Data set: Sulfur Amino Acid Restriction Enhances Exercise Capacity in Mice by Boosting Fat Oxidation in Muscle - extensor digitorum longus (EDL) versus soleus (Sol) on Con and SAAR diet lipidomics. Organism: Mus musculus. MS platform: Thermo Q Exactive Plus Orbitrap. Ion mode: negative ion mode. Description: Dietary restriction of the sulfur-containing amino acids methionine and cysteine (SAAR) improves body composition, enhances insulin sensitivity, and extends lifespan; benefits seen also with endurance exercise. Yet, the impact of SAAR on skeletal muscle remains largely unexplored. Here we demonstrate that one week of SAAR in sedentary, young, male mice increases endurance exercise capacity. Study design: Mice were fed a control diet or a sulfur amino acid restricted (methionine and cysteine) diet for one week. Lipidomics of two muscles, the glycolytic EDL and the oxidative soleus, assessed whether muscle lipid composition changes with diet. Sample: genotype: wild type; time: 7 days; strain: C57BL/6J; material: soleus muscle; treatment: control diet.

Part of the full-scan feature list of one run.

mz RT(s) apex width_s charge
765.562 869 1.2e5 7 -
381.229 870 2.4e5 11 -
273.134 870 2.2e5 14 -
298.943 870 1.5e5 14 -
728.353 870 1.4e5 8 -
762.567 871 9.6e5 10 1
747.149 871 6.6e5 10 1
789.582 871 4.9e5 8 1
473.282 871 4.1e5 15 1
809.510 871 4.1e5 8 1
858.524 871 2.3e5 10 1
804.473 871 2.2e5 7 -
846.436 871 1.5e5 8 -
479.447 871 1.3e5 15 -
202.903 871 9.5e4 8 -
745.862 873 9.9e5 11 1
876.610 873 8.0e5 10 1
728.522 873 7.7e5 10 1
803.629 873 7.4e5 8 1
841.646 873 3.2e5 10 1
780.332 873 2.9e5 8 -
744.594 873 2.8e5 8 -
241.217 873 2.6e5 12 -
691.663 873 2.2e5 12 1
910.520 873 1.9e5 6 -
337.311 873 1.8e5 7 -
279.163 873 1.6e5 8 -
658.294 873 1.6e5 10 -
638.287 873 1.6e5 10 -
353.200 873 1.6e5 8 -
686.570 873 1.5e5 8 -
481.426 873 1.4e5 15 -
459.230 873 1.2e5 8 -
227.092 873 1.1e5 11 -
752.523 874 1.0e6 10 1
717.699 874 9.9e5 10 1
914.531 874 8.9e5 8 1
704.299 874 7.4e5 10 1
942.566 874 5.9e5 8 1
718.948 874 5.8e5 6 1
747.184 874 5.5e5 7 -
423.027 874 4.2e5 10 -
282.252 874 4.1e5 8 -
309.174 874 4.1e5 7 -
629.459 874 3.7e5 19 1
862.595 874 3.2e5 15 1
223.028 874 3.2e5 14 -
918.623 874 2.9e5 8 -
449.255 874 2.9e5 14 -
269.248 874 2.4e5 24 -
503.265 874 2.4e5 8 -
598.274 874 2.4e5 8 -
886.510 874 2.3e5 7 -
301.217 874 1.9e5 7 -
578.268 874 1.8e5 10 -
411.384 874 1.8e5 14 -
975.494 874 1.6e5 8 -
949.696 874 1.6e5 6 -
622.478 874 1.5e5 10 -
780.574 874 1.5e5 6 -
973.699 874 1.5e5 10 -
321.211 874 1.4e5 6 -
920.479 874 1.4e5 7 -
299.259 874 1.3e5 18 -
755.473 874 1.2e5 11 -
603.440 874 1.2e5 6 -
257.239 874 1.2e5 8 -
436.206 874 1.1e5 12 -
754.666 874 1.0e5 10 -
537.326 874 1.0e5 10 -
577.448 876 9.7e5 10 1
804.516 876 5.5e5 6 -
906.631 876 4.5e5 7 1
605.588 876 3.4e5 8 1
927.615 876 3.2e5 6 -
798.529 876 3.0e5 6 -
993.723 876 2.5e5 6 1
780.518 876 2.1e5 7 -
309.101 876 1.9e5 14 -
817.308 876 1.9e5 14 -
721.890 876 1.7e5 8 -
285.271 876 1.6e5 14 -
659.548 876 1.5e5 8 -
242.176 876 1.5e5 31 -
303.233 876 1.3e5 18 -
779.568 876 1.2e5 7 -
229.969 876 1.2e5 22 -
288.995 876 1.1e5 37 -
495.478 876 1.0e5 7 -
241.144 876 1.0e5 19 -
213.186 876 9.5e4 10 -
599.501 877 9.9e5 6 1
806.594 877 5.7e5 11 1
718.915 877 5.2e5 12 1
231.087 877 1.3e5 24 -
677.984 877 1.3e5 30 -
715.909 877 1.1e5 6 -
223.134 877 1.0e5 8 -
501.395 878 7.2e5 8 1
802.538 878 6.7e5 11 1
895.580 878 4.8e5 14 1
816.619 878 1.4e5 6 -
243.124 878 9.9e4 29 -
891.760 880 8.3e5 12 -
650.497 880 1.3e5 10 -
776.581 881 5.8e5 12 1
536.505 881 4.9e5 11 1
771.849 881 2.7e5 8 1
561.326 881 2.1e5 11 -
582.511 881 1.2e5 8 -
763.679 881 1.1e5 6 -
721.672 882 2.6e5 14 1
794.569 882 1.7e5 8 -
679.981 882 1.5e5 28 -
676.985 882 1.3e5 19 -
562.328 882 1.3e5 7 -
550.390 884 4.5e5 8 1
686.514 884 4.2e5 8 1
770.568 884 3.3e5 21 -
449.436 884 3.1e5 10 1
561.453 884 2.8e5 10 -
812.626 884 2.5e5 12 1
749.191 884 1.9e5 6 1
291.989 884 1.5e5 15 -
846.408 884 1.1e5 6 -
788.625 885 7.5e5 10 1
486.054 885 1.6e5 7 -
649.614 885 1.5e5 8 -
453.394 885 1.4e5 12 -
488.052 885 1.3e5 6 -
993.723 885 1.1e5 10 -
381.229 887 2.5e5 10 -
273.134 887 2.3e5 12 -
816.552 887 1.8e5 7 -
854.591 887 1.7e5 8 1
689.645 887 1.6e5 18 -
441.249 887 1.3e5 8 -
904.283 887 1.1e5 8 -
662.968 887 1.0e5 47 -
926.609 888 7.8e5 11 1
778.596 888 7.1e5 12 1
950.609 888 4.6e5 10 1
621.474 888 4.3e5 10 1
369.301 888 3.9e5 10 1
830.531 888 2.5e5 8 -
867.659 888 2.3e5 14 -
793.627 888 2.0e5 7 1
671.573 888 1.7e5 11 -
836.418 888 1.4e5 10 -
509.493 888 1.1e5 11 -
535.355 888 1.1e5 11 -
720.355 889 7.0e5 10 1
771.574 889 2.4e5 22 -
847.579 889 2.4e5 7 -
701.614 889 2.4e5 14 -
806.531 889 2.0e5 8 -
840.554 889 2.0e5 11 -
914.327 889 9.6e4 26 -
802.594 891 5.3e5 10 1
797.603 891 3.9e5 24 -
751.694 891 2.2e5 47 -
691.661 891 1.7e5 22 1
495.441 891 1.2e5 12 -
747.685 891 1.2e5 15 -
705.676 891 1.2e5 7 -
712.529 892 7.3e5 15 1
814.601 892 4.2e5 44 1
799.690 892 2.4e5 14 1
551.340 892 2.1e5 10 -
773.670 892 1.6e5 44 -
696.635 892 1.6e5 54 1
872.579 892 1.5e5 11 1
580.531 892 1.2e5 10 -
777.627 892 1.2e5 18 -
999.713 892 1.2e5 19 -
760.280 892 1.1e5 8 -
952.668 892 1.1e5 17 -
742.983 892 1.0e5 17 -
759.958 892 9.8e4 19 -
771.662 894 9.5e5 54 -
762.634 894 8.3e5 18 -
619.602 894 2.7e5 12 -
793.241 894 2.0e5 7 -
707.655 894 1.7e5 12 1
460.330 894 1.6e5 54 -
757.647 894 1.4e5 26 -
798.544 894 1.1e5 10 -
890.464 895 8.7e5 11 1
625.517 895 6.3e5 8 -
746.640 895 4.0e5 25 -
503.265 895 3.1e5 7 1
598.498 895 2.8e5 6 -
525.415 895 2.7e5 8 -
845.458 895 2.3e5 8 1
449.254 895 2.1e5 10 -
531.441 895 1.8e5 7 -
965.419 895 1.7e5 10 -
959.720 895 1.3e5 14 -
721.645 895 1.2e5 49 -
970.601 895 1.2e5 10 -
